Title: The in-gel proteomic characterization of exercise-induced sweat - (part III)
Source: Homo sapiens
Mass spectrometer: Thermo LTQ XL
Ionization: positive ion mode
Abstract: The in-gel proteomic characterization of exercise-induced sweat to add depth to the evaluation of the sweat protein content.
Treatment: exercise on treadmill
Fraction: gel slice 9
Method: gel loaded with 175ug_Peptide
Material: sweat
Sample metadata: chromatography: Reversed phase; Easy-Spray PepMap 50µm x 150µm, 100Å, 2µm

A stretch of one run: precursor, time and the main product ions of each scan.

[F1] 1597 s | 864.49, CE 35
mass_to_charge = [664.41, 707.81, 708.48, 749.90, 786.70, 802.56, 804.46, 816.40, 820.41, 828.06, 828.87, 834.56, 846.49, 847.70]
abundance = [3, 5, 51, 5, 4, 6, 46, 3, 25, 5, 4, 5, 100, 5]

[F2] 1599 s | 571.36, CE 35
mass_to_charge = [255.17, 272.31, 457.03, 476.98, 477.97, 524.99, 535.12, 541.36, 552.02, 552.79, 553.50, 554.52, 561.80, 562.60]
abundance = [30, 11, 9, 11, 10, 10, 26, 10, 10, 48, 100, 27, 51, 18]

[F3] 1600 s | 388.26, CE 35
mass_to_charge = [129.09, 147.12, 200.15, 218.18, 289.29, 293.98, 343.97, 346.86, 351.92, 353.19, 369.28, 370.01, 371.11, 387.90]
abundance = [25, 16, 21, 60, 14, 8, 10, 10, 11, 9, 11, 100, 39, 14]

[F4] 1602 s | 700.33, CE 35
mass_to_charge = [214.84, 232.20, 347.12, 380.16, 585.94, 654.19, 655.48, 657.28, 663.92, 679.77, 681.34, 681.99, 682.63, 690.42]
abundance = [15, 100, 26, 15, 31, 21, 17, 15, 40, 21, 63, 97, 82, 23]

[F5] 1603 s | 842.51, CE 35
mass_to_charge = [255.16, 272.07, 436.09, 454.28, 472.32, 535.22, 553.31, 571.36, 798.51, 800.32, 812.58, 823.80, 824.58, 825.58]
abundance = [14, 15, 46, 17, 12, 27, 25, 12, 69, 10, 19, 22, 100, 15]

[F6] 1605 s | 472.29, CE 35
mass_to_charge = [158.06, 175.17, 212.05, 254.28, 255.09, 272.17, 427.90, 436.11, 441.82, 442.50, 453.17, 454.14, 455.16, 462.74]
abundance = [14, 24, 14, 12, 100, 50, 9, 10, 9, 21, 10, 79, 24, 7]

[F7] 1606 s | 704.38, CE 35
mass_to_charge = [258.15, 276.01, 298.09, 316.06, 389.18, 429.11, 589.90, 609.81, 668.13, 683.89, 685.12, 685.83, 686.60, 694.95]
abundance = [26, 30, 33, 76, 19, 60, 40, 16, 51, 16, 22, 100, 94, 16]

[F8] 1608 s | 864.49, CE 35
mass_to_charge = [410.40, 664.54, 690.43, 708.45, 749.80, 802.50, 803.72, 804.63, 820.45, 822.32, 828.09, 834.38, 846.47, 847.58]
abundance = [3, 3, 3, 53, 11, 9, 7, 43, 25, 3, 6, 4, 100, 8]

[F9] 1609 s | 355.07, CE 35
mass_to_charge = [267.05, 284.93, 310.69, 311.35, 336.24, 336.97, 337.96, 354.90]
abundance = [100, 10, 4, 6, 8, 27, 5, 3]

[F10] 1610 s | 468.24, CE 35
mass_to_charge = [227.09, 298.16, 351.11, 369.17, 379.11, 396.32, 423.87, 432.00, 436.05, 440.12, 447.91, 449.87, 450.52, 451.42]
abundance = [15, 41, 31, 11, 38, 23, 12, 13, 17, 56, 12, 100, 66, 13]

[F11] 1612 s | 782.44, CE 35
mass_to_charge = [324.18, 395.20, 466.22, 494.27, 537.34, 565.30, 608.44, 636.42, 654.46, 685.44, 717.49, 745.98, 763.37, 764.43]
abundance = [13, 23, 29, 55, 19, 55, 19, 58, 65, 10, 10, 11, 12, 100]

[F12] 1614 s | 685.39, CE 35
mass_to_charge = [227.04, 289.34, 298.17, 369.25, 397.30, 440.25, 459.26, 468.24, 511.32, 539.41, 557.44, 649.53, 666.94, 667.65]
abundance = [23, 29, 63, 36, 36, 75, 69, 51, 34, 100, 27, 23, 63, 65]

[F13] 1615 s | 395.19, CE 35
mass_to_charge = [192.75, 195.08, 201.13, 278.08, 298.20, 300.95, 306.08, 324.18, 351.05, 363.87, 367.18, 376.32, 377.00, 378.03]
abundance = [10, 100, 12, 9, 41, 7, 12, 26, 10, 9, 95, 16, 72, 13]

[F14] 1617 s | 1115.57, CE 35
mass_to_charge = [494.21, 565.30, 636.30, 641.45, 707.46, 710.36, 782.50, 827.42, 853.44, 880.33, 898.47, 969.46, 1096.58, 1097.50]
abundance = [9, 13, 8, 8, 12, 10, 35, 8, 100, 5, 5, 10, 4, 14]

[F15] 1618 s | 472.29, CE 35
mass_to_charge = [140.06, 158.17, 175.02, 212.08, 254.24, 255.17, 272.17, 436.02, 437.20, 441.83, 442.46, 453.30, 454.06, 455.04]
abundance = [10, 12, 29, 10, 16, 100, 51, 12, 13, 11, 23, 19, 81, 42]

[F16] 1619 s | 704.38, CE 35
mass_to_charge = [258.21, 276.09, 298.01, 316.00, 389.20, 429.19, 589.78, 657.84, 668.09, 683.93, 685.27, 686.11, 686.96, 694.91]
abundance = [12, 12, 19, 44, 11, 32, 23, 20, 35, 13, 26, 100, 32, 13]

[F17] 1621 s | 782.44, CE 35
mass_to_charge = [324.20, 395.27, 466.24, 494.23, 537.34, 565.37, 608.45, 636.37, 654.33, 667.81, 717.39, 745.81, 763.57, 764.43]
abundance = [18, 20, 29, 53, 21, 46, 16, 57, 71, 16, 13, 11, 25, 100]

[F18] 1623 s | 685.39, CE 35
mass_to_charge = [289.15, 298.13, 369.18, 397.21, 440.22, 459.31, 468.25, 511.21, 539.35, 557.36, 570.77, 649.54, 666.75, 667.53]
abundance = [32, 49, 25, 37, 67, 72, 42, 32, 100, 26, 22, 33, 81, 76]

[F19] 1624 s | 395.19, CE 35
mass_to_charge = [195.21, 201.11, 280.22, 298.13, 300.96, 306.15, 324.26, 326.04, 351.08, 367.15, 374.90, 376.17, 376.96, 377.96]
abundance = [94, 12, 9, 39, 13, 11, 25, 7, 8, 100, 7, 14, 87, 24]

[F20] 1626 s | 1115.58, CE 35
mass_to_charge = [466.28, 494.19, 565.37, 636.39, 685.52, 707.37, 710.26, 782.47, 809.32, 827.32, 852.32, 853.48, 969.52, 1097.37]
abundance = [7, 8, 14, 11, 6, 9, 10, 31, 7, 7, 6, 100, 13, 13]

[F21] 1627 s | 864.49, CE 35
mass_to_charge = [708.48, 749.95, 802.26, 803.35, 804.54, 820.09, 820.72, 827.84, 828.72, 834.53, 844.19, 845.55, 846.50, 847.75]
abundance = [57, 10, 6, 5, 40, 9, 22, 8, 7, 5, 6, 9, 100, 6]

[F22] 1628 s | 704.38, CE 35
mass_to_charge = [258.28, 276.12, 298.18, 315.97, 429.09, 590.11, 610.90, 657.91, 667.71, 668.39, 684.12, 685.25, 686.17, 687.19]
abundance = [9, 13, 13, 40, 25, 18, 8, 12, 13, 23, 10, 11, 100, 13]

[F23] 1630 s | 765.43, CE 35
mass_to_charge = [260.05, 373.17, 393.37, 471.14, 506.21, 520.21, 574.46, 591.28, 602.21, 619.33, 650.56, 728.78, 746.32, 747.17]
abundance = [49, 47, 63, 33, 77, 58, 31, 39, 33, 50, 28, 28, 34, 100]

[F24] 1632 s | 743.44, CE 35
mass_to_charge = [255.16, 272.19, 320.22, 337.04, 436.11, 454.17, 472.24, 628.37, 629.06, 699.42, 706.88, 713.41, 725.33, 726.53]
abundance = [15, 6, 11, 11, 6, 7, 7, 8, 8, 33, 11, 13, 100, 13]

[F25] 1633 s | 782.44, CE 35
mass_to_charge = [324.09, 395.29, 466.39, 494.34, 565.31, 608.47, 636.43, 654.43, 667.73, 685.37, 717.53, 745.80, 763.67, 764.50]
abundance = [12, 26, 25, 51, 51, 18, 59, 69, 16, 15, 12, 15, 36, 100]

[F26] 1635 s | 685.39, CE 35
mass_to_charge = [298.10, 369.11, 397.23, 440.24, 459.36, 468.26, 511.31, 521.28, 539.25, 570.76, 649.14, 666.26, 667.14, 667.90]
abundance = [38, 28, 17, 40, 41, 39, 23, 17, 54, 22, 44, 17, 100, 22]

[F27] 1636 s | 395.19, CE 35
mass_to_charge = [195.03, 201.00, 298.15, 306.06, 324.22, 326.07, 349.16, 353.87, 359.02, 366.10, 367.16, 376.82, 377.89, 394.98]
abundance = [70, 6, 36, 9, 24, 8, 7, 8, 7, 6, 80, 100, 19, 11]

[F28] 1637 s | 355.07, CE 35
mass_to_charge = [267.07, 284.85, 311.00, 336.90, 338.02, 339.14, 354.76]
abundance = [100, 13, 9, 37, 4, 5, 4]

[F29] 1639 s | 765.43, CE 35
mass_to_charge = [260.00, 373.02, 393.36, 470.98, 492.35, 506.35, 520.26, 591.29, 619.30, 728.85, 744.91, 746.11, 747.01, 748.11]
abundance = [24, 66, 48, 52, 21, 51, 50, 25, 48, 33, 22, 25, 100, 34]

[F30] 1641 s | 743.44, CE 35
mass_to_charge = [255.33, 336.92, 436.33, 454.20, 628.83, 696.75, 699.44, 707.12, 712.31, 713.32, 722.95, 724.81, 725.57, 726.48]
abundance = [17, 11, 13, 13, 30, 12, 54, 19, 13, 23, 17, 65, 100, 25]

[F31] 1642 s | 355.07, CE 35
mass_to_charge = [267.08, 285.00, 311.24, 336.25, 336.96, 338.00, 339.06, 354.69]
abundance = [100, 9, 6, 5, 33, 4, 7, 3]

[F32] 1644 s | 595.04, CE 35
mass_to_charge = [265.95, 352.04, 418.12, 475.11, 480.91, 500.92, 548.73, 550.31, 551.11, 559.06, 575.23, 576.39, 577.15, 578.17]
abundance = [23, 10, 31, 13, 13, 11, 9, 10, 10, 19, 11, 47, 100, 20]

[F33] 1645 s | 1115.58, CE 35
mass_to_charge = [459.48, 466.21, 563.24, 565.48, 636.34, 707.28, 781.81, 782.51, 852.36, 853.49, 898.46, 969.54, 1067.10, 1097.43]
abundance = [7, 8, 8, 17, 17, 13, 10, 36, 9, 100, 13, 8, 8, 29]

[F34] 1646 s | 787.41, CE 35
mass_to_charge = [528.41, 560.40, 613.34, 659.36, 672.79, 693.03, 743.52, 750.94, 768.81, 769.66]
abundance = [3, 19, 4, 100, 8, 4, 3, 12, 27, 16]

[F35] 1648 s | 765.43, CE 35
mass_to_charge = [260.13, 373.16, 393.40, 471.06, 506.32, 520.18, 591.38, 619.34, 650.83, 728.88, 730.64, 746.06, 746.80, 747.61]
abundance = [25, 42, 30, 34, 49, 47, 22, 32, 72, 40, 28, 33, 100, 65]

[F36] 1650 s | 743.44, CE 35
mass_to_charge = [255.17, 272.32, 320.11, 436.28, 628.77, 629.68, 696.85, 699.51, 706.82, 722.83, 724.16, 724.82, 725.54, 726.57]
abundance = [12, 13, 11, 12, 18, 10, 10, 37, 18, 12, 12, 42, 100, 20]

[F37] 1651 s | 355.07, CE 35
mass_to_charge = [253.17, 266.95, 284.43, 285.07, 311.20, 326.89, 336.24, 336.92, 337.95, 339.15, 354.82]
abundance = [4, 100, 3, 11, 4, 4, 5, 28, 3, 5, 4]

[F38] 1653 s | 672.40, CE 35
mass_to_charge = [255.25, 543.44, 557.82, 577.97, 578.89, 625.94, 627.87, 628.54, 635.87, 636.63, 651.88, 653.76, 654.65, 655.61]
abundance = [12, 9, 33, 13, 14, 9, 10, 54, 17, 13, 13, 100, 51, 12]

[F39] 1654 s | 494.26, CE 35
mass_to_charge = [324.17, 379.58, 380.22, 395.20, 399.90, 447.89, 450.10, 457.85, 466.30, 474.06, 475.34, 476.06, 477.20, 484.49]
abundance = [23, 9, 9, 32, 13, 8, 16, 28, 76, 13, 28, 100, 22, 8]

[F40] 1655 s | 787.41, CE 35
mass_to_charge = [528.25, 560.39, 613.23, 650.94, 659.32, 672.83, 741.05, 742.84, 750.93, 752.22, 767.18, 768.47, 769.18, 769.91]
abundance = [3, 13, 5, 4, 100, 12, 4, 4, 14, 5, 5, 12, 26, 10]

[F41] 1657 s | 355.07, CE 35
mass_to_charge = [253.14, 266.33, 267.08, 284.97, 311.25, 319.02, 336.44, 337.04, 338.17, 339.12, 354.95]
abundance = [6, 7, 100, 17, 5, 3, 8, 25, 3, 4, 4]

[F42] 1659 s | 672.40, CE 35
mass_to_charge = [255.22, 272.16, 543.44, 557.86, 578.06, 578.90, 612.88, 625.94, 628.41, 636.33, 651.88, 653.03, 653.92, 654.89]
abundance = [24, 10, 10, 29, 10, 10, 10, 15, 59, 32, 16, 20, 100, 65]

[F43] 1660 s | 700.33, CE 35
mass_to_charge = [232.07, 383.36, 411.12, 454.28, 482.33, 553.24, 554.30, 585.91, 653.96, 664.03, 680.00, 681.03, 682.08, 683.15]
abundance = [25, 10, 10, 13, 17, 22, 12, 23, 18, 22, 11, 15, 100, 11]

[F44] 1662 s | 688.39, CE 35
mass_to_charge = [401.28, 452.31, 470.25, 488.31, 521.19, 539.28, 574.01, 629.16, 634.28, 644.24, 651.79, 652.49, 670.03, 671.07]
abundance = [23, 8, 17, 21, 20, 23, 16, 9, 9, 10, 16, 23, 100, 21]

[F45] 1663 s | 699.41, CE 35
mass_to_charge = [312.13, 383.32, 411.22, 454.33, 482.21, 553.11, 562.95, 584.85, 653.09, 662.93, 669.52, 679.01, 680.78, 681.62]
abundance = [22, 12, 15, 26, 23, 29, 14, 42, 12, 52, 12, 23, 100, 67]

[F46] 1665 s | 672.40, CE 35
mass_to_charge = [255.22, 557.92, 577.99, 579.00, 610.14, 626.05, 628.43, 635.68, 636.31, 642.07, 652.03, 653.80, 654.65, 655.37]
abundance = [12, 32, 9, 8, 13, 19, 40, 17, 21, 12, 16, 100, 56, 17]

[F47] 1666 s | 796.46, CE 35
mass_to_charge = [409.28, 508.36, 579.33, 586.14, 650.48, 668.47, 681.77, 704.07, 752.10, 759.81, 760.52, 775.98, 777.98, 778.91]
abundance = [14, 26, 32, 12, 26, 26, 21, 11, 11, 16, 13, 13, 100, 36]

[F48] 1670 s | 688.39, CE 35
mass_to_charge = [383.32, 401.27, 470.32, 488.33, 521.36, 539.23, 557.30, 573.83, 643.89, 651.75, 652.41, 668.02, 669.72, 670.49]
abundance = [20, 72, 46, 29, 45, 38, 27, 24, 14, 22, 52, 19, 60, 100]

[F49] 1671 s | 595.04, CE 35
mass_to_charge = [266.00, 352.04, 418.00, 475.06, 480.79, 500.97, 535.77, 550.92, 558.94, 575.02, 576.02, 576.98, 578.11, 586.13]
abundance = [28, 8, 29, 13, 12, 11, 7, 8, 15, 15, 8, 100, 16, 9]

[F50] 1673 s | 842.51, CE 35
mass_to_charge = [255.14, 272.17, 436.12, 454.20, 535.23, 553.33, 727.55, 780.52, 798.02, 798.64, 812.57, 823.74, 824.52, 825.45]
abundance = [14, 14, 40, 19, 20, 20, 12, 15, 19, 43, 21, 36, 100, 18]

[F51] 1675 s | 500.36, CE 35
mass_to_charge = [156.14, 175.09, 213.07, 271.19, 406.09, 406.89, 463.88, 465.27, 466.30, 471.32, 480.00, 480.99, 481.96, 483.22]
abundance = [9, 33, 11, 31, 10, 14, 21, 17, 12, 15, 16, 11, 100, 92]

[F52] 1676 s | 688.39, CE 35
mass_to_charge = [383.22, 401.31, 456.28, 470.33, 488.44, 521.35, 539.14, 557.34, 573.77, 644.46, 651.55, 652.41, 669.64, 670.49]
abundance = [16, 52, 13, 29, 28, 35, 36, 28, 19, 14, 20, 46, 100, 69]

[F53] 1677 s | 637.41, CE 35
mass_to_charge = [251.15, 332.32, 350.28, 463.43, 522.87, 543.87, 591.05, 592.92, 600.93, 602.54, 616.98, 618.37, 619.15, 620.26]
abundance = [33, 32, 23, 14, 25, 12, 15, 10, 21, 17, 21, 36, 100, 52]

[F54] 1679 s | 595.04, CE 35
mass_to_charge = [266.12, 352.11, 418.13, 475.20, 480.79, 550.93, 559.03, 566.43, 574.38, 575.23, 576.54, 577.27, 578.20, 585.52]
abundance = [37, 25, 44, 21, 21, 21, 23, 11, 15, 18, 100, 94, 29, 18]

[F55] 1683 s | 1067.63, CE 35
mass_to_charge = [663.38, 681.47, 752.56, 762.44, 893.71, 938.69, 952.91, 1022.47, 1023.73, 1031.34, 1045.47, 1048.82, 1049.62, 1050.72]
abundance = [9, 18, 8, 18, 14, 19, 9, 13, 13, 10, 9, 19, 100, 15]

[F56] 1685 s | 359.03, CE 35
mass_to_charge = [187.10, 268.23, 269.21, 270.12, 271.16, 314.49, 315.15, 322.95, 338.72, 339.69, 340.32, 341.00, 341.97, 358.71]
abundance = [5, 4, 7, 7, 4, 7, 6, 5, 4, 4, 15, 100, 6, 9]

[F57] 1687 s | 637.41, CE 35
mass_to_charge = [251.16, 332.25, 350.28, 522.76, 590.78, 592.93, 598.86, 600.40, 601.12, 602.39, 616.89, 618.37, 619.03, 619.98]
abundance = [14, 22, 12, 38, 11, 18, 13, 12, 24, 12, 14, 40, 100, 45]

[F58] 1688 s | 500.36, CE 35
mass_to_charge = [175.12, 271.23, 338.25, 405.86, 406.90, 455.95, 456.95, 463.73, 464.99, 480.02, 481.14, 481.89, 482.59, 483.21]
abundance = [20, 20, 12, 15, 13, 19, 12, 28, 17, 14, 27, 100, 26, 80]

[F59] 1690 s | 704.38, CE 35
mass_to_charge = [315.97, 429.18, 493.18, 543.22, 590.06, 591.03, 645.15, 660.91, 667.95, 668.74, 684.01, 685.22, 685.96, 686.91]
abundance = [31, 16, 12, 11, 24, 11, 13, 12, 24, 14, 12, 18, 100, 55]

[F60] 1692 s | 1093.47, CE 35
mass_to_charge = [360.08, 475.25, 488.17, 619.21, 688.18, 689.37, 706.23, 716.51, 717.45, 734.44, 801.03, 978.95, 1075.48, 1076.43]
abundance = [20, 24, 100, 95, 96, 19, 21, 20, 60, 36, 25, 17, 88, 45]
